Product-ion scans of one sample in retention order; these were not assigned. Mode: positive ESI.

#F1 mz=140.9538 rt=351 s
117.0438 55
118.9211 73
120.0190 69
121.0343 69
124.9761 100

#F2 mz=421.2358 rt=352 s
111.0042 34
266.8637 33
298.7498 29
306.8657 28
312.8876 44
313.1992 38
320.8606 34
326.8954 48
337.2536 43
339.1703 34
344.8789 26
350.1364 48
352.3841 35
354.8826 28
356.8974 29
360.0267 42
360.8876 36
363.8939 36
364.8620 32
365.1394 38
368.8773 32
371.8552 45
381.8862 49
386.8461 50
391.8616 46
402.8555 33
403.3227 34
421.2333 100

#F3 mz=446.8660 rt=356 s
172.0708 50
182.9527 37
253.9174 47
260.9024 48
272.9474 39
280.9306 45
301.1883 46
334.8650 48
349.3622 53
350.3853 61
355.8606 42
358.9100 54
387.8516 94
389.8243 43
391.8335 42
394.8393 38
402.1646 52
404.3493 69
406.2552 57
406.9330 41
407.3544 69
407.8282 39
413.1595 42
419.1694 100
420.9458 54
437.2020 47
442.2527 38
446.8716 42

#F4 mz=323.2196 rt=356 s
185.9267 43
207.1019 99
226.8653 31
234.8978 42
236.8650 51
252.2594 31
252.9296 52
254.8786 43
256.8798 40
258.9400 29
272.8916 65
280.9078 45
281.1040 32
281.8748 60
281.9049 48
285.2810 50
289.9662 46
290.8924 100
291.8916 41
292.8930 56
292.9849 66
299.0520 40
299.1311 35
299.9056 70
302.9166 29
305.2056 28
307.2208 28
310.8149 30

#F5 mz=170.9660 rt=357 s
118.9298 25
120.0539 25
125.9921 22
127.9823 20
128.9833 12
130.0092 100
130.0494 6
130.9697 28
134.9405 40
135.0896 7
148.0158 41
152.9565 12
154.9530 24
156.9624 28

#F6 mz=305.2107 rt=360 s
115.0085 39
116.0667 59
141.0699 76
200.9022 85
205.1246 42
218.8998 73
218.9256 65
245.9002 65
249.1796 42
251.9122 89
255.0725 65
255.8896 56
258.1107 73
258.9850 67
263.9033 100
264.9079 52
265.3192 83
266.8993 73
267.1138 73
267.9335 86
269.9297 52
273.0824 83
273.1119 83
281.9385 74
283.9123 80
284.1234 85
284.9286 44
285.1335 74

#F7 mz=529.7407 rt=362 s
202.9286 35
271.9364 60
336.8918 35
370.8698 43
377.0467 42
386.1649 33
388.8355 39
414.3653 38
416.8387 35
420.0609 34
428.8626 35
440.1599 35
452.3272 56
462.8314 52
464.8661 42
466.2222 40
471.2128 38
476.8422 38
483.8603 35
489.2720 41
490.7887 46
497.6953 43
508.8723 34
516.2390 42
519.0173 34
520.7603 48
527.3010 55
529.7339 100

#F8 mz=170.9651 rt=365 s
108.9975 33
113.9446 32
116.9299 28
128.0162 28
129.9837 32
130.0094 100
131.0221 28
133.9869 33
134.0491 40
134.9431 27
136.9500 26
136.9663 17
148.0160 21
148.0354 32
152.9523 23
153.0255 6
155.9971 33
156.9774 25
158.9698 23
169.0968 25
170.9655 37

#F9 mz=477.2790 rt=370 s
97.0787 20
97.1041 22
139.0996 23
183.0756 20
187.1166 20
194.1075 20
247.1119 20
267.1691 19
268.0961 20
277.1567 22
279.1735 27
317.1483 25
320.2480 20
323.1447 19
343.8675 21
370.3455 19
391.1256 21
400.1374 24
404.9099 21
421.8730 20
426.2185 19
436.0762 21
442.2741 23
446.8661 20
446.9376 21
466.3599 19
475.2932 25
477.2741 100

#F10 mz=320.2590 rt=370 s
134.9440 25
136.9522 26
159.1127 21
175.0081 24
180.9462 27
195.9852 25
198.9646 23
219.0758 31
222.9373 22
237.8857 23
238.0851 29
245.8629 29
251.0765 25
254.8742 30
255.8801 35
258.1184 31
258.9115 26
260.0874 28
260.9124 23
270.9175 25
281.8952 27
286.8864 23
289.9496 34
290.0140 25
298.9148 43
304.9107 27
307.9013 28
320.2579 100

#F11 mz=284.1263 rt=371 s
123.9663 42
150.1332 29
171.1353 28
173.0609 34
198.9233 31
205.8999 31
211.2107 26
211.9194 41
214.9238 31
221.9284 33
222.9123 33
227.8818 33
232.0289 40
233.1026 30
238.9694 37
244.9333 50
251.9068 100
260.9055 40
260.9279 39
261.7060 47
261.9152 28
263.9405 35
267.9495 63
268.9222 28
272.1100 30
272.9210 33
280.9204 28
282.2686 49

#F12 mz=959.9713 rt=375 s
196.0965 30
196.9497 11
417.3139 17
663.2787 16
749.1659 29
817.7105 13
818.6229 13
822.5941 16
848.6323 22
849.1190 16
866.5833 18
874.5585 18
874.6172 20
874.7055 20
895.6172 27
897.6182 29
898.4825 11
899.0728 21
900.6300 16
914.7776 23
919.6628 15
923.0557 20
928.7567 18
944.8826 19
947.8685 13
948.3094 14
957.4943 22
959.9598 100

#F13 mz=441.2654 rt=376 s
134.1157 39
186.8146 28
194.9090 29
325.3829 29
326.8771 45
332.8845 31
341.8969 45
344.8417 30
358.8272 32
362.8504 30
365.3633 47
368.8961 52
369.8402 41
377.3326 37
379.8441 37
393.9310 36
395.9666 36
399.0279 45
400.8974 46
406.8931 31
410.8827 36
411.1246 38
415.7794 39
416.7493 32
416.8427 50
428.8461 38
433.4508 34
441.2673 100

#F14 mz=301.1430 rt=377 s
109.0764 28
164.9711 15
173.9336 28
198.0483 32
204.9283 36
208.9769 34
212.2500 32
212.9135 31
213.0534 10
214.9155 13
230.9339 26
231.9293 34
236.9173 33
239.0313 18
240.2290 11
250.9316 26
250.9568 23
254.9266 23
257.8948 26
258.1216 20
266.0423 21
271.9203 32
273.8752 34
276.9305 25
290.8919 23
301.1459 100

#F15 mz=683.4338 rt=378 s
214.1259 14
271.1532 12
350.9143 11
371.1649 12
375.1991 17
390.1780 12
420.4116 14
430.9081 11
463.2466 14
471.8045 10
495.2889 9
505.7142 13
528.8051 14
540.7820 12
547.1696 13
566.8275 10
587.7479 9
589.2485 14
589.8811 18
594.2755 22
617.1882 10
618.7258 9
621.7474 10
627.6829 12
636.7596 11
645.5224 14
681.5046 10
683.4333 100

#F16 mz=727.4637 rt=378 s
242.1687 40
301.1367 37
323.9960 31
381.8664 45
437.1566 37
481.2302 28
484.7839 41
556.7440 22
572.7620 47
585.3250 30
590.2725 45
594.7604 48
600.8049 35
616.6942 27
616.7436 24
644.6737 37
653.2110 41
660.7457 24
662.9818 25
676.7103 45
682.9592 23
684.7015 36
694.7618 23
698.8097 25
708.2686 22
710.7267 34
725.5116 33
727.4536 100

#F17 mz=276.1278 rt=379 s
100.9875 25
107.0501 32
149.0218 20
158.9245 20
180.9483 27
194.0659 20
194.9081 38
195.9131 22
198.9319 57
199.9388 22
212.9175 30
216.9415 50
232.9238 40
234.9528 100
235.9524 36
236.9542 29
237.9408 24
239.0834 22
243.9237 24
250.9165 24
252.9599 45
253.9649 22
257.2499 25
257.9639 25
259.9653 22
266.7271 29
267.1164 23
267.1495 20

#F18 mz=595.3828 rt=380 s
156.0790 20
266.0746 29
310.9239 35
328.3496 15
331.1667 21
335.0509 17
358.0667 18
362.8473 20
380.8799 18
388.2829 20
421.1624 15
458.3241 27
477.1812 14
477.2203 28
477.8070 21
500.8152 20
511.0328 23
512.7924 14
524.7834 19
525.7590 19
534.2251 15
548.2543 17
549.5124 15
550.7859 19
552.8183 15
555.7637 16
575.1445 25
595.3771 100

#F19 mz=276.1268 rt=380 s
152.9614 18
165.9048 22
180.9404 15
182.9421 17
194.1352 17
195.9040 17
196.9386 15
198.9309 32
199.9280 17
216.9419 32
216.9964 21
224.9015 19
232.9434 16
234.9010 16
234.9532 100
239.0497 23
241.9366 17
246.9461 17
252.9298 21
252.9629 37
257.9266 20
257.9672 49
258.1164 41
258.9332 17
261.9220 22
266.9448 18
267.1170 16
273.0692 16

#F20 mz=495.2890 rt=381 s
97.9172 45
135.0040 49
198.1350 46
217.0931 46
231.0003 45
238.9482 52
239.0742 55
253.1069 43
273.8487 51
320.8747 52
339.8444 46
344.9600 41
353.2805 40
358.8387 57
380.8605 43
388.9926 47
394.8357 46
395.2270 44
405.8347 40
417.8342 50
418.4606 46
424.1801 51
424.9669 66
434.8973 40
435.3496 40
453.7921 50
477.2784 43
495.2941 100

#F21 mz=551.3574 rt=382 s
262.8853 19
287.1554 58
303.1522 25
331.1775 15
341.2316 15
342.2059 9
358.2812 26
389.8559 28
438.0344 18
456.2611 6
507.9081 15
510.0036 22
511.7523 12
515.3942 8
531.4977 8
531.9059 9
532.1032 28
532.4336 6
533.1406 19
536.7747 17
548.4404 14
549.5029 16
551.3510 100

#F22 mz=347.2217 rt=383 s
119.0079 24
177.0028 32
179.2325 13
226.8894 30
238.8897 23
248.9002 21
249.8959 34
260.9090 33
265.9059 25
276.9082 21
277.0969 23
290.9019 26
299.9092 23
300.8917 32
300.9335 30
302.8780 30
307.3464 11
307.9604 25
315.9273 25
320.8995 31
345.1446 23
347.2202 100

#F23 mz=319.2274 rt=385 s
143.8806 14
195.0950 12
209.0657 14
221.9341 13
231.8957 12
242.9552 15
248.9408 13
258.9109 13
258.9431 14
259.0552 14
262.8528 11
263.8760 14
267.1330 14
269.0120 15
270.8910 17
276.9146 14
281.9015 17
285.9398 11
289.9628 14
297.8665 14
297.9086 13
298.9041 12
302.9062 12
304.9137 12
304.9415 11
305.8974 14
306.9070 11
319.2242 100

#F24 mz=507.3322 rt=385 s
100.0403 32
147.1194 50
155.0692 100
171.1302 44
253.1573 39
287.1417 56
320.8957 49
342.8425 37
346.2982 35
351.8349 36
354.3651 55
359.8752 53
374.1824 34
390.8970 49
398.8488 43
420.2237 43
428.9200 46
438.9462 48
449.1051 32
449.7924 34
451.4812 38
454.8472 44
455.3182 49
470.8241 35
474.9848 39
475.2536 45
500.4497 33
507.3311 75

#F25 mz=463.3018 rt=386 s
179.1312 35
221.1203 58
243.1165 40
253.3187 35
359.8676 39
365.1578 34
374.8483 30
382.2626 34
391.1526 27
391.8098 29
392.8380 31
398.8607 37
401.1520 43
405.8744 36
410.8370 45
414.8267 50
417.1754 32
419.1765 32
424.2257 38
426.1523 30
434.8305 38
437.1830 48
438.1798 33
446.2561 48
448.8649 31
461.2877 41
461.4201 32
463.2978 100

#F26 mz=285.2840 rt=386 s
124.0062 39
158.9243 34
197.8941 55
206.8801 55
214.1083 39
221.9196 51
223.9181 34
224.8864 58
225.0803 55
233.8929 36
234.8977 44
234.9515 100
236.9415 37
240.9227 38
244.9447 62
246.0528 45
247.8281 36
251.9264 52
254.8976 38
260.9110 99
261.9087 36
261.9572 52
266.1263 41
267.1168 44
267.9496 37
269.9058 56
276.9047 39
280.9539 36

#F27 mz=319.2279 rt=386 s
160.9645 10
192.0210 10
198.9620 11
200.9643 13
209.0889 10
223.8856 13
227.0842 10
232.9368 13
234.9437 9
241.9397 11
248.8470 9
248.9631 10
258.9106 12
271.9103 11
272.8885 10
276.1202 14
276.9381 13
278.8578 10
279.9383 11
284.1168 10
286.8893 13
295.9234 12
296.9248 13
298.9147 10
311.3203 10
311.9207 10
312.9332 9
319.2248 100

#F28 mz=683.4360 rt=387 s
312.1315 24
410.2582 34
410.4315 28
426.8346 42
437.8597 40
461.3608 47
465.9647 17
469.9014 27
489.3183 53
493.2771 25
507.3616 14
507.9621 38
525.7955 49
530.8242 26
549.2188 14
556.7841 64
566.7802 55
583.7335 35
585.8065 28
590.7849 45
645.0981 25
645.5933 13
654.7852 53
666.4124 32
667.3575 16
677.2693 29
680.4771 37
683.4265 100

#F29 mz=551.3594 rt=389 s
156.0760 5
186.0842 4
223.9214 4
259.1196 3
271.9104 6
283.2559 4
292.9002 5
310.8574 3
381.3421 5
416.8267 3
427.2950 4
432.8095 3
435.8271 4
449.2954 3
453.7838 3
467.8386 4
475.7964 4
482.9817 5
483.7906 4
488.0785 3
488.7862 5
489.3360 4
490.7890 3
502.2362 4
511.7212 4
514.8258 4
527.7037 4
551.3554 100

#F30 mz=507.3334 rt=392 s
142.0640 5
157.0755 5
180.9650 4
199.0995 4
259.1173 8
279.8787 5
286.8660 4
314.8597 4
336.1735 5
336.8594 5
346.3282 6
353.3370 4
368.3658 5
370.8763 5
391.8382 5
392.8320 4
402.8596 4
407.4917 4
418.7784 5
420.8405 5
431.0655 4
435.7900 5
436.8910 5
448.8574 4
465.8708 4
467.1337 4
489.1120 4
507.3314 100

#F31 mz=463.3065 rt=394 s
169.0087 5
186.0815 7
199.0937 7
215.0831 7
300.9229 5
340.1415 6
342.8577 8
359.8681 7
365.3673 6
368.9077 8
372.8337 7
396.8222 6
397.8411 7
399.2824 6
400.8649 5
410.8185 5
414.8394 6
414.9204 7
415.1959 6
416.1813 7
417.1963 5
423.0872 6
425.0942 7
427.6898 5
438.8717 6
444.8293 6
461.3951 5
463.3062 100

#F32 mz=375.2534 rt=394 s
191.9411 31
214.9184 25
227.1142 18
272.8886 25
286.9130 25
288.9176 24
290.8953 21
291.8867 20
296.9134 24
332.8883 20
336.1951 24
336.8628 25
337.8747 20
346.8651 20
347.3617 22
351.7384 25
352.8733 28
352.9256 33
354.8804 23
354.9199 20
355.0323 28
356.8974 21
357.0627 24
359.8907 22
360.2417 26
363.9583 22
372.8914 20
375.2522 100

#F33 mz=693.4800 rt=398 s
174.9789 29
350.9028 27
371.2411 20
374.7905 11
383.2548 35
469.3017 44
485.9446 40
515.2854 36
519.7965 22
536.7973 36
548.7940 22
550.7526 30
571.4103 38
586.7159 27
598.7390 23
613.0243 34
613.9702 25
618.7846 27
624.2388 33
642.1909 37
654.7719 25
677.7448 28
678.2212 13
693.4745 100

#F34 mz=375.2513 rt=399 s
234.9003 44
255.2243 42
260.9082 33
286.8783 41
296.1178 54
327.8802 39
328.1972 40
331.0825 40
332.0567 56
334.4057 37
334.8715 49
338.8650 42
340.8707 45
341.8830 42
344.8776 52
347.3939 44
350.9021 43
352.9281 34
354.8880 71
355.8874 43
356.8923 34
357.8737 33
359.3087 43
360.3613 52
368.3680 50
372.9003 59
373.3857 43
375.2522 100

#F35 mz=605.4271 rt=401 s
217.9907 24
273.0922 20
322.1549 22
353.2318 19
388.0398 27
432.9582 17
465.9989 22
467.3265 19
468.7981 19
472.2668 26
496.8393 16
515.9814 22
519.3028 26
525.7177 17
527.7719 25
530.8606 12
532.7640 29
533.1727 25
537.7797 19
560.7966 12
575.7550 18
581.0981 17
582.2398 20
584.2091 21
585.2527 13
591.3214 13
603.2888 16
605.4197 100

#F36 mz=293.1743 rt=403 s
123.9666 20
129.1303 19
168.0484 22
180.0485 18
210.9223 28
214.9127 21
219.1673 23
226.9466 20
232.9241 19
233.8995 30
234.9501 28
239.9734 19
243.8992 34
249.9089 29
251.9137 28
256.9148 24
257.9784 20
258.0899 23
259.1358 59
260.9704 27
268.2009 27
270.2046 26
271.9252 21
276.9054 20
278.2574 25
278.9113 20
283.9227 33
293.1700 100

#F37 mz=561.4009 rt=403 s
186.9294 14
197.0980 15
359.0464 14
384.4443 20
388.9028 10
389.8840 13
392.8311 14
407.8612 18
447.3796 15
456.8228 13
462.8535 12
463.8168 14
479.1128 10
485.3015 16
488.7999 12
496.3260 11
500.7846 17
501.8712 16
515.2054 14
515.2551 11
516.2397 11
522.7812 13
531.8058 12
534.2993 16
536.7940 22
551.2396 11
559.3900 10
561.3976 100

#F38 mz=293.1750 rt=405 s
120.0821 19
149.0266 20
160.0347 25
170.9509 25
204.9708 23
207.7795 19
214.0153 23
214.9173 25
221.1471 21
222.0887 23
232.0746 21
247.1055 24
250.9431 24
251.9091 19
252.9898 19
256.9119 18
260.1385 21
260.9145 27
265.9318 24
268.9111 23
269.9181 19
270.1996 23
273.9427 23
276.9248 21
279.0438 23
288.0662 20
291.2447 19
293.1717 100

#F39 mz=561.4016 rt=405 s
157.0146 32
230.9277 25
293.1758 38
311.1905 22
315.0371 27
323.3877 39
335.7210 37
357.8560 24
365.1391 24
379.2204 19
397.8488 26
401.8219 18
404.1481 31
415.0134 21
450.8395 34
454.1268 38
458.8223 28
461.7410 19
464.8705 23
472.8203 29
474.7988 10
507.7737 31
519.1080 38
535.2368 12
537.2542 32
558.8014 23
559.2199 17
561.4039 100

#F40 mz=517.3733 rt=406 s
186.1329 45
236.9692 29
308.1140 23
329.3053 24
379.8783 34
382.8504 37
384.3501 21
401.8697 30
403.7698 26
414.8554 30
415.2930 25
421.3093 26
426.7564 32
428.8420 23
432.8300 37
447.1434 25
447.1882 20
449.0422 35
458.8095 28
459.8070 23
468.8714 29
470.9495 23
479.1730 26
482.9945 23
493.1710 22
499.2318 21
512.5175 28
517.3688 100

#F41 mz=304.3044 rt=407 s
183.1870 40
212.2441 41
213.8786 45
232.8539 64
247.9065 36
249.9054 39
255.0503 39
256.9278 39
260.0487 41
260.9122 36
261.9059 35
262.0250 51
263.8665 35
263.9041 100
264.8949 41
268.9111 51
275.1239 46
276.0385 35
276.9083 40
281.9184 36
283.1688 48
283.9223 34
284.9387 38
289.1203 45
290.8985 45
292.9102 42
293.8982 53
299.9072 36

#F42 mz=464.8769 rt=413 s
196.9581 37
239.7697 49
314.8606 37
320.8959 34
347.8621 36
357.3477 45
358.8536 35
359.8829 100
369.0068 34
372.8488 28
374.3443 45
399.8467 40
400.2286 29
407.3305 36
416.1851 36
416.9036 38
419.1727 34
424.1267 35
428.9861 44
430.3219 41
432.4700 39
436.1922 45
442.1911 100
445.8111 32
447.8586 29
449.8306 35
463.2967 38
464.8704 55

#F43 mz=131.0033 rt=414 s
97.4925 100
123.1970 67

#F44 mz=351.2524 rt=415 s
137.9128 28
140.0489 32
158.9295 44
184.9653 45
212.9239 37
214.9124 34
252.1238 28
260.9122 43
262.2182 32
263.8860 47
265.1151 27
265.9059 33
266.1427 29
272.8918 39
273.8750 29
281.8984 29
294.9562 31
302.8926 29
303.3670 35
319.3698 43
319.8956 41
324.8415 28
325.8855 30
327.8812 30
330.3817 38
340.9011 31
349.1911 28
351.2498 100

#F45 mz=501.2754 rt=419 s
237.0120 8
291.0714 7
298.2065 8
312.3843 7
348.9385 8
360.8645 7
363.3321 7
371.1647 10
400.2285 8
409.8430 7
420.1912 7
420.8275 8
424.8437 7
432.2135 8
435.2123 7
444.8289 8
452.9448 9
459.2584 8
460.8053 8
461.2750 9
462.8911 8
466.3981 8
471.8216 11
482.8063 10
483.2522 8
498.8583 7
499.2604 16
501.2685 100

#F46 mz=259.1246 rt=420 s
156.0565 77
157.8846 44
176.8017 53
180.9540 41
189.1132 51
190.9557 39
191.9397 68
194.9090 62
196.2106 63
198.9196 49
200.9359 49
212.9226 57
216.9449 61
219.9413 46
226.1020 52
227.9451 68
230.9298 49
234.9504 47
235.9537 47
236.9487 100
237.9499 49
243.8894 50
246.9397 54
251.9058 52
252.9610 52
254.9514 41
256.3032 42
257.1094 44

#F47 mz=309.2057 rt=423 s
143.0518 45
194.9259 37
196.0438 36
200.9334 37
211.9025 34
216.8911 37
219.9334 34
223.9244 34
250.0817 34
252.9015 37
261.8739 36
264.9146 36
267.1205 47
267.7385 46
268.1031 31
269.9031 40
269.9528 51
275.1176 34
277.8890 40
279.8919 39
282.2263 34
284.9288 35
290.8988 76
292.9037 41
294.9223 31
299.9095 31
300.9161 44
309.2097 100

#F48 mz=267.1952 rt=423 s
124.1238 34
134.9417 28
140.9165 30
155.9226 49
165.0375 24
182.9476 34
191.9136 37
199.9282 48
200.9616 13
204.7661 10
208.9137 31
212.9026 16
213.9195 44
218.0820 37
221.9229 34
224.9196 46
226.1203 36
227.9364 38
230.9279 42
231.0579 21
231.9264 36
243.9581 48
247.1089 39
252.9458 8
255.7911 29
261.0956 39
265.0765 9
267.1940 100

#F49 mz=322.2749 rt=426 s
109.0805 42
132.9000 34
139.9383 47
234.8979 33
236.9264 37
243.9423 47
248.0976 32
252.9107 36
256.8098 39
257.9841 31
258.1055 52
263.8859 33
264.8820 36
272.8753 42
273.9376 36
278.2669 55
281.9084 48
282.9145 40
282.9379 42
290.8947 100
293.8880 52
299.8962 47
301.8965 48
302.1523 42
306.9038 36
307.2314 32
314.2081 37
322.2752 57

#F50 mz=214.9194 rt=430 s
102.8672 28
121.0848 40
125.9833 25
128.9880 27
134.9395 32
143.9979 33
155.9277 43
156.1091 32
156.9651 55
161.9757 39
171.0890 29
173.9233 28
174.9689 31
176.9608 31
179.0651 50
180.9437 45
183.0877 28
183.9148 32
186.0356 46
190.0475 45
192.9595 35
193.9470 100
195.1705 28
200.0999 37
200.2040 54
208.9167 29
212.9637 38
213.1414 49

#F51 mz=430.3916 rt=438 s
206.0114 49
284.8445 33
311.2940 100
312.3035 37
341.3932 45
346.8759 46
349.1504 51
350.3481 49
354.8634 34
359.3887 43
368.8775 36
370.8505 53
371.3218 39
374.3557 55
374.4481 42
375.8503 49
380.8486 45
381.8585 34
381.9129 39
383.9290 39
385.8995 47
386.8965 41
389.8479 35
400.3479 34
402.2365 42
403.3541 50
414.8652 47
420.3788 53

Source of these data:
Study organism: Montastraea annularis
Acquired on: maXis
Method: maXis
Data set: M annularis microbial community isolates
